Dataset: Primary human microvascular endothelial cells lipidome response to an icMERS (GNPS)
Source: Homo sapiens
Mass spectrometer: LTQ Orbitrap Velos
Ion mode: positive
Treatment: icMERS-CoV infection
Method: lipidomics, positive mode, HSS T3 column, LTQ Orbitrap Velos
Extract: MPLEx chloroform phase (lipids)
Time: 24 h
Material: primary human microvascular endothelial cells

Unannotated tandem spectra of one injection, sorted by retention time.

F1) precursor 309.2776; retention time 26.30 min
Dominant (> 25 %) at m/z 291.2626.
Intermediate (5–25 %) at m/z 137.1189, 165.1567, 179.1721, 183.1425, 193.1826, 207.1517, 225.1988, 263.2664, 273.2648.

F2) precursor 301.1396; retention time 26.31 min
Dominant (> 25 %) at m/z 203.1698, 217.1314, 245.2511, 283.3127, 284.2779.
Intermediate (5–25 %) at m/z 149.1339, 175.1410, 227.1891, 255.2506, 257.2571.

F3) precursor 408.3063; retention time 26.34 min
Dominant (> 25 %) at m/z 221.1745, 249.1551, 250.1732, 266.1658, 362.2581, 390.3791, 391.4006, 406.3044.
Intermediate (5–25 %) at m/z 222.1487, 389.7212.

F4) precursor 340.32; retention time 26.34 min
Dominant (> 25 %) at m/z 298.3091, 322.3088.
Intermediate (5–25 %) at m/z 97.1003, 111.1168, 267.2668, 270.2771, 281.2854, 295.3001, 309.2765, 312.3254.

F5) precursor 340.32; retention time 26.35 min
Dominant (> 25 %) at m/z 298.3501, 322.3224.
Intermediate (5–25 %) at m/z 280.2531, 310.3642, 312.3264, 323.3441.
Minor (≤ 5 %) at m/z 74.0709, 109.0671, 270.3357, 325.3423.

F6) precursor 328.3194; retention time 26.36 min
Dominant (> 25 %) at m/z 310.3094, 311.2934, 328.3203.
Intermediate (5–25 %) at m/z 95.0850, 97.1006, 109.1007, 267.2679.
Minor (≤ 5 %) at m/z 111.1166, 123.1165, 137.1325.

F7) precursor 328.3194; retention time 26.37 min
Dominant (> 25 %) at m/z 310.3496, 311.3480.
Minor (≤ 5 %) at m/z 267.2503, 293.3208.

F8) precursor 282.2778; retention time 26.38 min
Dominant (> 25 %) at m/z 247.2493, 265.2721.
Minor (≤ 5 %) at m/z 142.1659, 149.1300, 163.1913, 170.1755, 177.1815, 184.1970, 198.1988, 212.2350.

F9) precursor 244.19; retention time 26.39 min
Dominant (> 25 %) at m/z 163.1475, 181.1581, 227.1633.
Intermediate (5–25 %) at m/z 95.0849, 97.1005, 107.0850, 121.1007, 198.1845, 209.1528, 244.1900.

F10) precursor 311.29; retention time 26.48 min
Dominant (> 25 %) at m/z 275.2961, 293.2582.
Intermediate (5–25 %) at m/z 97.1008, 109.1023, 111.1132, 149.1794, 151.1636, 165.1759, 167.1190, 191.1794.

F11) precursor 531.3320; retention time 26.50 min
Dominant (> 25 %) at m/z 419.3854, 475.2894, 513.5321.
Intermediate (5–25 %) at m/z 457.3165, 471.3268, 473.5118, 485.5813, 503.4796, 514.4237.
Minor (≤ 5 %) at m/z 489.4353.

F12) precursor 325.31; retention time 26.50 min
Dominant (> 25 %) at m/z 325.3077.
Intermediate (5–25 %) at m/z 95.0849, 97.1006, 109.1007, 111.1163, 123.1164, 137.1322, 149.1319, 289.2879, 307.2982.

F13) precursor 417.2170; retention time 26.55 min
Dominant (> 25 %) at m/z 361.1828.
Intermediate (5–25 %) at m/z 319.1363, 363.1748, 375.3064, 399.4397.
Minor (≤ 5 %) at m/z 305.1160, 337.3580, 359.3829, 362.1673, 400.3034.

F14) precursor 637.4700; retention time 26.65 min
Dominant (> 25 %) at m/z 581.2723, 629.0198.
Intermediate (5–25 %) at m/z 502.7920, 582.2633.
Minor (≤ 5 %) at m/z 309.2572, 310.3341, 355.7633, 584.9568, 607.0923, 620.4059.

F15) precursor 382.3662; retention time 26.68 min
Dominant (> 25 %) at m/z 354.3720, 382.3673.
Intermediate (5–25 %) at m/z 340.3564.
Minor (≤ 5 %) at m/z 95.0850, 109.1007.

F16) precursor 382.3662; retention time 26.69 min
Dominant (> 25 %) at m/z 354.4317, 364.3246.
Intermediate (5–25 %) at m/z 326.3239, 336.3838, 340.4012, 355.3673, 365.3571.
Minor (≤ 5 %) at m/z 323.2774, 337.4007, 346.3956.

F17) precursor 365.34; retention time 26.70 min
Dominant (> 25 %) at m/z 95.0850, 109.1008, 123.1165, 137.1322, 151.1478, 307.2989, 323.3299, 347.3287.
Intermediate (5–25 %) at m/z 111.1165, 165.1635.

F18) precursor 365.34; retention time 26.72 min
Dominant (> 25 %) at m/z 307.2472, 347.3064.
Intermediate (5–25 %) at m/z 109.1306, 123.0979, 137.0958, 151.1391, 165.1664, 297.0801, 309.2562, 329.3113.

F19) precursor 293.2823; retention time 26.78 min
Dominant (> 25 %) at m/z 109.1008, 123.1164, 293.2801.
Intermediate (5–25 %) at m/z 95.0850, 125.0957, 137.1321, 149.1320, 167.1425, 191.1788, 275.2727.

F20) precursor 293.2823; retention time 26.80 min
Dominant (> 25 %) at m/z 167.1040, 191.1726, 275.2711.
Intermediate (5–25 %) at m/z 109.0606, 123.1605, 125.0605, 137.1020, 149.1580, 151.1672, 177.1430.

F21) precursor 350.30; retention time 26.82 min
Dominant (> 25 %) at m/z 332.3410, 333.3174.
Intermediate (5–25 %) at m/z 266.2850, 314.2489.
Minor (≤ 5 %) at m/z 207.0798, 252.2451, 276.2229, 280.2024, 292.3047, 294.1975.

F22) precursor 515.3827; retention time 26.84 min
Dominant (> 25 %) at m/z 459.2661, 497.3767.
Intermediate (5–25 %) at m/z 403.3474, 441.2690, 457.4257, 498.3818.
Minor (≤ 5 %) at m/z 443.5051, 460.1311, 469.5166, 471.5375.

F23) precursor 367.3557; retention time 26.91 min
Dominant (> 25 %) at m/z 95.0850, 97.1006, 109.1007, 111.1163, 123.1164, 137.1321, 151.1477, 165.1632.
Intermediate (5–25 %) at m/z 163.1476, 322.3096.

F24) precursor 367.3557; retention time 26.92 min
Dominant (> 25 %) at m/z 331.3776, 340.3740, 349.3412.
Intermediate (5–25 %) at m/z 109.0682, 123.0900, 137.1358, 151.1734, 165.1358, 193.1542, 350.2728.

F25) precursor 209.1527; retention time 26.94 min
Dominant (> 25 %) at m/z 149.0766, 173.1575, 191.1316.
Intermediate (5–25 %) at m/z 95.1327, 125.1522, 153.1624, 163.1872, 166.1632, 167.0687, 192.2414.

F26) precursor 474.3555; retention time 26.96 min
Dominant (> 25 %) at m/z 458.3492.
Intermediate (5–25 %) at m/z 418.4039, 419.2578, 457.5406.
Minor (≤ 5 %) at m/z 332.1976, 363.3084, 417.4757, 456.4164.

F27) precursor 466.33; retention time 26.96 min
Dominant (> 25 %) at m/z 294.3144, 312.3250, 448.3170, 466.3272.
Intermediate (5–25 %) at m/z 392.2909.
Minor (≤ 5 %) at m/z 142.0263, 155.0100.

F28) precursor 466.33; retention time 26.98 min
Dominant (> 25 %) at m/z 312.3373, 448.2972.
Intermediate (5–25 %) at m/z 449.3097.
Minor (≤ 5 %) at m/z 294.2720, 423.1882, 457.8001.

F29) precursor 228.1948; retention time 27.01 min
Dominant (> 25 %) at m/z 95.0850, 109.1007, 175.1476, 193.1582, 210.1847, 228.1950.
Intermediate (5–25 %) at m/z 97.1006, 133.1008, 151.1476, 211.1688.

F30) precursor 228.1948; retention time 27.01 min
Dominant (> 25 %) at m/z 175.1819, 193.1771, 211.1716.
Minor (≤ 5 %) at m/z 109.1483, 115.1244, 135.1739, 151.1873, 155.1761.

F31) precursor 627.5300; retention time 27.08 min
Dominant (> 25 %) at m/z 341.2702.
Intermediate (5–25 %) at m/z 269.2729, 339.3170, 516.3502, 609.7269, 610.3951, 627.5236.
Minor (≤ 5 %) at m/z 203.2241, 343.2901, 515.3519.

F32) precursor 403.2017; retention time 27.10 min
Dominant (> 25 %) at m/z 347.1704, 385.3601.
Intermediate (5–25 %) at m/z 217.1423, 291.2663, 329.1748, 348.1498, 384.7382, 386.2859.
Minor (≤ 5 %) at m/z 189.1387, 263.3292.

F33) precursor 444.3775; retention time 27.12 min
Dominant (> 25 %) at m/z 318.2814, 345.3680, 388.3760, 426.4822, 427.4128.
Intermediate (5–25 %) at m/z 224.1275, 300.3296, 371.3232, 409.4094, 435.9207.

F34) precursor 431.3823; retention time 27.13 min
Dominant (> 25 %) at m/z 173.1417, 244.1101.
Intermediate (5–25 %) at m/z 131.0862, 163.1424, 191.2190, 209.1387, 226.1535, 228.1911, 413.3416, 431.3831.

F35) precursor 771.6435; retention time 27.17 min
Dominant (> 25 %) at m/z 736.6593, 753.5253, 754.6573.
Intermediate (5–25 %) at m/z 673.6583, 697.6163, 711.7341, 712.6743, 713.7007, 729.5621, 739.7257.

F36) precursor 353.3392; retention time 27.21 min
Dominant (> 25 %) at m/z 317.3277, 335.3186.
Intermediate (5–25 %) at m/z 109.0715, 123.1180, 137.1659, 151.1949, 165.1667, 191.1392, 193.2199, 233.2578.

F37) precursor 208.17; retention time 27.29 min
Dominant (> 25 %) at m/z 180.1872, 191.1675.
Intermediate (5–25 %) at m/z 163.1816, 173.1441, 190.2173.
Minor (≤ 5 %) at m/z 107.1281, 149.1591, 167.1588, 180.8199, 182.0303.

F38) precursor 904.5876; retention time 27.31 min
Dominant (> 25 %) at m/z 287.0251, 618.7922, 644.6259, 645.4811, 719.7178, 817.7396, 818.5974, 868.5171, 886.7191, 887.6277.

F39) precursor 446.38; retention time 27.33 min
Dominant (> 25 %) at m/z 226.1203, 401.2635, 428.3362, 429.2955, 430.0732.
Intermediate (5–25 %) at m/z 319.1462, 346.3077, 373.2860, 391.2766, 411.3293.

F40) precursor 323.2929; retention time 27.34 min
Dominant (> 25 %) at m/z 95.0851, 109.1009, 113.0593, 123.1166, 137.0959, 137.1323, 151.1479, 155.1065, 305.2832, 323.2926.

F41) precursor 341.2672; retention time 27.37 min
Dominant (> 25 %) at m/z 267.2883, 323.3364.
Intermediate (5–25 %) at m/z 117.0621, 229.2064, 281.3483, 285.2542, 296.3314, 299.3326, 313.3676, 324.2823.

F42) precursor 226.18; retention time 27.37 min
Dominant (> 25 %) at m/z 173.1320, 226.1797.
Intermediate (5–25 %) at m/z 95.0850, 107.0851, 163.1476, 180.1743, 191.1425, 198.1846, 208.1690, 209.1530.

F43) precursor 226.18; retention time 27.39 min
Dominant (> 25 %) at m/z 173.1413, 191.1469, 208.1821, 209.1458.
Minor (≤ 5 %) at m/z 163.1400, 190.1845, 198.2476.

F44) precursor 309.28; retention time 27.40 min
Dominant (> 25 %) at m/z 291.2597.
Intermediate (5–25 %) at m/z 95.1141, 109.1015, 123.1238, 137.1164, 151.1770, 183.1175, 207.2025, 263.2680, 273.3293.

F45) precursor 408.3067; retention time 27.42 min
Dominant (> 25 %) at m/z 221.2152, 250.2426, 296.0706, 362.4265, 390.3443, 391.3496.
Intermediate (5–25 %) at m/z 249.1937, 266.2162, 295.1606, 363.2895.

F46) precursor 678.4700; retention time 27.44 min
Dominant (> 25 %) at m/z 184.0849, 227.1869, 661.6210, 670.0203, 670.6528.
Intermediate (5–25 %) at m/z 648.6833, 660.6132.
Minor (≤ 5 %) at m/z 228.2325, 572.9921, 618.5114.

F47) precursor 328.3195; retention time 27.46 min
Dominant (> 25 %) at m/z 310.3095, 311.2935, 328.3205.
Intermediate (5–25 %) at m/z 95.0850, 97.1006, 109.1008, 123.1165, 267.2670.
Minor (≤ 5 %) at m/z 111.1165, 137.1319.

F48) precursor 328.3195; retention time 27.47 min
Dominant (> 25 %) at m/z 310.3749, 311.2977.
Minor (≤ 5 %) at m/z 267.2785, 293.3280, 300.3447.

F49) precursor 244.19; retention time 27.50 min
Dominant (> 25 %) at m/z 163.1478, 181.1583, 227.1637.
Intermediate (5–25 %) at m/z 95.0850, 97.1007, 107.0851, 121.1009, 198.1848, 244.1905.
Minor (≤ 5 %) at m/z 111.0802.

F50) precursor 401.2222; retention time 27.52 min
Dominant (> 25 %) at m/z 311.2934, 345.1604, 401.2225.
Intermediate (5–25 %) at m/z 289.0979, 312.2970.
Minor (≤ 5 %) at m/z 149.0595, 216.2322, 370.3658, 383.2212, 383.3303.

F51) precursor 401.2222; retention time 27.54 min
Dominant (> 25 %) at m/z 311.3326, 312.3321, 345.1741, 383.3648.
Intermediate (5–25 %) at m/z 346.2112, 365.3683, 384.3040.
Minor (≤ 5 %) at m/z 233.2440, 289.2213, 355.3873.

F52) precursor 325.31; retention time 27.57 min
Dominant (> 25 %) at m/z 325.3068.
Intermediate (5–25 %) at m/z 95.0850, 97.1006, 109.1008, 111.1164, 123.1165, 137.1322, 149.1321, 289.2883, 307.2984.

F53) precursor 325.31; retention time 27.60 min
Dominant (> 25 %) at m/z 289.2605, 307.2602.
Intermediate (5–25 %) at m/z 111.0748, 123.0995, 181.1577, 191.1772, 249.2644, 269.1104, 283.1754, 308.3409.

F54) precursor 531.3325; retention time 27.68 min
Dominant (> 25 %) at m/z 419.3344, 475.2685, 513.3738.
Intermediate (5–25 %) at m/z 377.3689, 446.4083, 473.4790, 495.5624, 514.3179.
Minor (≤ 5 %) at m/z 420.0370, 485.4349.

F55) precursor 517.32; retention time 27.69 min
Dominant (> 25 %) at m/z 461.3184, 499.5132.
Intermediate (5–25 %) at m/z 377.3138, 405.3361, 454.3256, 457.3858, 459.2853, 471.4205, 472.4344, 500.4142.

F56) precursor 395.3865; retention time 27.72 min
Dominant (> 25 %) at m/z 95.0850, 97.1007, 109.1008, 111.1165, 123.1165, 137.1323, 151.1478, 165.1634, 191.1791.
Intermediate (5–25 %) at m/z 149.1322.

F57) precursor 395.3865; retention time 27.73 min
Dominant (> 25 %) at m/z 109.0911, 123.0591, 125.1182, 137.1229, 151.0876, 165.1550, 193.1221, 233.1986, 359.3353, 377.3109.

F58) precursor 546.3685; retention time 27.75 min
Dominant (> 25 %) at m/z 528.3980, 529.3870.
Intermediate (5–25 %) at m/z 391.4756, 459.3214, 487.4709, 488.4885, 501.4459, 510.3774, 511.4153, 537.9875.

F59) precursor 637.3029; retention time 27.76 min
Dominant (> 25 %) at m/z 637.3012.
Intermediate (5–25 %) at m/z 353.1868, 449.1473, 525.2225, 581.2173, 581.2904.
Minor (≤ 5 %) at m/z 165.0307, 241.0619, 297.1244, 393.0853.

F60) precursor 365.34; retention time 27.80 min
Dominant (> 25 %) at m/z 307.3426, 347.3183.
Intermediate (5–25 %) at m/z 109.1139, 123.1262, 165.1768, 205.1894, 297.2314, 309.3121, 329.3560, 348.2702.

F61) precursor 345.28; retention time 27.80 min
Dominant (> 25 %) at m/z 345.2776.
Intermediate (5–25 %) at m/z 201.1269.
Minor (≤ 5 %) at m/z 135.0800, 149.0594, 173.0957, 177.0907, 191.1064, 219.1373, 289.0980.

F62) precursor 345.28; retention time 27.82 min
Dominant (> 25 %) at m/z 201.1172, 327.3525.
Intermediate (5–25 %) at m/z 149.1456, 219.2013, 283.2755, 289.1907.
Minor (≤ 5 %) at m/z 173.0505, 243.2678, 261.2055, 328.3736.

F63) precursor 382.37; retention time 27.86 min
Dominant (> 25 %) at m/z 354.3720, 382.3667.
Minor (≤ 5 %) at m/z 323.2237, 340.3563.

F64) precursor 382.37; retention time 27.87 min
Dominant (> 25 %) at m/z 354.4304.
Intermediate (5–25 %) at m/z 340.3790, 364.3614, 365.3800.
Minor (≤ 5 %) at m/z 284.2690, 322.3632, 323.2700, 326.3091, 337.4071, 346.3664.

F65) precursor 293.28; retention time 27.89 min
Dominant (> 25 %) at m/z 167.1436, 191.1748, 275.2740.
Intermediate (5–25 %) at m/z 109.1071, 123.1024, 125.1102, 137.1494, 149.1030, 151.0739, 165.1674.

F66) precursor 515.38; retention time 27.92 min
Dominant (> 25 %) at m/z 403.2018, 441.2534, 459.2646.
Intermediate (5–25 %) at m/z 347.1394, 385.1931.
Minor (≤ 5 %) at m/z 123.0795, 123.1161, 347.2898, 472.2874, 497.3102.

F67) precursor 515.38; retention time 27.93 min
Dominant (> 25 %) at m/z 459.2257, 497.4834.
Intermediate (5–25 %) at m/z 403.3867, 441.3163, 496.7802, 498.4260.
Minor (≤ 5 %) at m/z 402.4248, 455.2357, 472.3334, 479.5264.

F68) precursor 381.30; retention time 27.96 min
Dominant (> 25 %) at m/z 325.2694, 363.3101.
Intermediate (5–25 %) at m/z 109.1399, 123.1061, 151.0970, 237.2415, 321.3275, 335.4104, 345.4185, 364.1309.

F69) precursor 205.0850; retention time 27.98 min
Dominant (> 25 %) at m/z 149.0271.
Intermediate (5–25 %) at m/z 123.1276, 135.0877, 187.2336.
Minor (≤ 5 %) at m/z 163.1847, 163.9057, 177.0598.

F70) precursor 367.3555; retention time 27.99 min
Dominant (> 25 %) at m/z 95.0850, 97.1007, 109.1008, 111.1164, 123.1165, 125.1322, 137.1322, 151.1478, 165.1632, 322.3088.

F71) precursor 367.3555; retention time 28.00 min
Dominant (> 25 %) at m/z 349.3480.
Intermediate (5–25 %) at m/z 109.1060, 123.0991, 151.1560, 165.1963, 191.1638, 193.1633, 207.2430, 331.3536, 340.3948.

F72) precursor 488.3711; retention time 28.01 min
Dominant (> 25 %) at m/z 205.1583, 233.1531, 251.1637.
Intermediate (5–25 %) at m/z 135.0800, 149.0957, 163.1478, 177.0905, 191.1426, 215.1427, 453.3348.

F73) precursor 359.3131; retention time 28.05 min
Dominant (> 25 %) at m/z 341.3183.
Intermediate (5–25 %) at m/z 191.1011, 303.2218, 342.2686.
Minor (≤ 5 %) at m/z 149.1567, 219.1925, 233.1366, 243.2195, 247.2165, 275.1775.

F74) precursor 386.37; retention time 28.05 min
Dominant (> 25 %) at m/z 325.3283, 368.3874.
Intermediate (5–25 %) at m/z 130.1226, 217.1219, 218.1254, 300.3240, 350.3727.
Minor (≤ 5 %) at m/z 190.1289, 316.2303, 324.3233.

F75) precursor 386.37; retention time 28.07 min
Dominant (> 25 %) at m/z 341.2725, 368.4008, 369.3305.
Intermediate (5–25 %) at m/z 300.3650, 325.3859, 330.3663.
Minor (≤ 5 %) at m/z 218.1345, 312.3213, 331.2770, 342.2547.

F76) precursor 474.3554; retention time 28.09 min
Dominant (> 25 %) at m/z 419.2119, 458.3152.
Intermediate (5–25 %) at m/z 418.2377.
Minor (≤ 5 %) at m/z 325.3792, 326.2821, 331.2531, 332.2213, 363.2906, 417.3059, 456.7260.

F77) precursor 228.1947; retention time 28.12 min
Dominant (> 25 %) at m/z 95.0849, 109.1007, 175.1475, 193.1581, 210.1846, 211.1687, 228.1946.
Intermediate (5–25 %) at m/z 97.1006, 133.1008, 151.1475.

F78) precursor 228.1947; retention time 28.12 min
Dominant (> 25 %) at m/z 175.1597, 193.1855, 211.1731.
Intermediate (5–25 %) at m/z 210.2513.
Minor (≤ 5 %) at m/z 111.1375, 115.1125, 129.1696, 147.1848, 228.1943.

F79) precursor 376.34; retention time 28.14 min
Dominant (> 25 %) at m/z 236.1682, 250.2261, 321.1190, 358.3236, 359.2828.
Intermediate (5–25 %) at m/z 251.2477, 293.1943, 313.3398, 320.2669, 341.2870.

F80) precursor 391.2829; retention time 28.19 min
Dominant (> 25 %) at m/z 113.1172, 149.0065, 279.2034, 373.3385.
Intermediate (5–25 %) at m/z 167.0252, 261.1538, 293.3563, 333.3137, 335.3027, 374.2502.

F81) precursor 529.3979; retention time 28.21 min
Dominant (> 25 %) at m/z 473.3973, 511.3926, 520.4847.
Intermediate (5–25 %) at m/z 403.2403, 471.4097, 483.3935, 484.4866, 494.4665, 512.4338, 521.5588.

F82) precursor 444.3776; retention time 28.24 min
Dominant (> 25 %) at m/z 311.3481, 388.1550, 426.3901, 427.3382.
Intermediate (5–25 %) at m/z 223.1469, 224.1806, 318.3174, 381.2465, 399.2883, 409.2904.

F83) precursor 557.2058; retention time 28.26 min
Dominant (> 25 %) at m/z 539.6354, 540.2477.
Intermediate (5–25 %) at m/z 183.2274, 340.0017, 501.1866, 522.4843, 538.5480, 548.8370.
Minor (≤ 5 %) at m/z 483.2589, 494.4641.

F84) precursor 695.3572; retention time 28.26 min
Dominant (> 25 %) at m/z 102.1272.
Intermediate (5–25 %) at m/z 311.2931, 312.2966.
Minor (≤ 5 %) at m/z 108.0568, 162.0934, 184.0727, 358.0548, 364.1888, 390.9239, 556.3629.

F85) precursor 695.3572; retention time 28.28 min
Dominant (> 25 %) at m/z 677.5004, 678.5042.
Intermediate (5–25 %) at m/z 311.3213, 312.3689, 428.4746, 593.4241, 594.5558, 637.4238, 639.2957, 660.5607.

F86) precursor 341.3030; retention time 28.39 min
Dominant (> 25 %) at m/z 95.0815, 97.0849, 267.2610, 285.2825.
Intermediate (5–25 %) at m/z 81.0563, 83.0972, 125.0993, 137.1383, 151.1175, 323.3087.

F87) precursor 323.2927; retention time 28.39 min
Dominant (> 25 %) at m/z 95.0850, 109.1008, 113.0593, 123.0801, 123.1165, 137.0959, 137.1322, 151.1478, 305.2829, 323.2926.

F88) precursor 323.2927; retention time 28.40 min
Dominant (> 25 %) at m/z 239.1902, 277.2888, 305.2638.
Intermediate (5–25 %) at m/z 169.1304, 183.1441, 197.1651, 211.1575, 225.1642, 249.2708, 253.2017.

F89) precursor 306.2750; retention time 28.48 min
Dominant (> 25 %) at m/z 288.2968, 289.1472.
Intermediate (5–25 %) at m/z 150.1820, 162.2133, 166.1391, 176.2180, 180.2315, 206.2305, 222.2058, 250.0895.

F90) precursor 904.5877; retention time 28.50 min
Dominant (> 25 %) at m/z 286.9427, 645.4853, 886.6461, 887.6110.
Intermediate (5–25 %) at m/z 227.1944, 255.2555, 719.6293, 844.9437, 868.5740, 894.4228.

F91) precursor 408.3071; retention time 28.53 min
Dominant (> 25 %) at m/z 295.1108, 296.0953, 390.3783.
Intermediate (5–25 %) at m/z 182.9554, 221.1955, 250.1812, 266.1404, 278.1583, 362.2967, 391.3315.

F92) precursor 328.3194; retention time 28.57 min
Dominant (> 25 %) at m/z 310.3093, 311.2932, 328.3202.
Intermediate (5–25 %) at m/z 95.0849, 97.1006, 109.1006, 267.2671.
Minor (≤ 5 %) at m/z 111.1163, 123.1160, 298.3084.

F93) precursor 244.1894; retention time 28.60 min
Dominant (> 25 %) at m/z 163.1477, 181.1582, 227.1637.
Intermediate (5–25 %) at m/z 95.0850, 97.1006, 107.0851, 111.0799, 121.1008, 198.1847, 244.1909.

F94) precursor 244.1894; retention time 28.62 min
Dominant (> 25 %) at m/z 227.1079.
Intermediate (5–25 %) at m/z 181.1718, 198.1734, 216.1891.
Minor (≤ 5 %) at m/z 163.1283, 226.2572.

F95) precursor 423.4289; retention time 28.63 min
Dominant (> 25 %) at m/z 140.1483, 405.3887.
Intermediate (5–25 %) at m/z 349.3962, 367.2674, 377.4018, 387.4217, 406.3976.
Minor (≤ 5 %) at m/z 363.3813, 365.3755, 382.2820.

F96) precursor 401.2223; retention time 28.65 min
Dominant (> 25 %) at m/z 345.1765, 383.3009.
Intermediate (5–25 %) at m/z 311.3154, 312.2752, 346.1841, 365.2656, 384.3524.
Minor (≤ 5 %) at m/z 191.1081, 233.0631, 382.4059.

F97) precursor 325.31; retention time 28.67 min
Dominant (> 25 %) at m/z 95.0850, 97.1007, 109.1007, 111.1164, 123.1163, 137.1320, 149.1320, 163.1479, 289.2885, 307.2981.

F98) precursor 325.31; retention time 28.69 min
Dominant (> 25 %) at m/z 307.3074.
Intermediate (5–25 %) at m/z 199.1543, 227.2643, 241.1659, 255.2372, 269.2066, 279.2649, 280.1614, 283.2419, 289.2461.

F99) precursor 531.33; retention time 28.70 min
Dominant (> 25 %) at m/z 250.1771, 419.2995, 475.2588.
Intermediate (5–25 %) at m/z 140.1063, 204.1010, 264.2679, 377.2986, 418.2905, 419.1945, 446.3597.

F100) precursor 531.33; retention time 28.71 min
Dominant (> 25 %) at m/z 419.3362, 475.1920, 513.3511.
Intermediate (5–25 %) at m/z 250.1979, 377.2827, 446.3781, 471.5210, 473.4297, 495.4494, 514.3508.
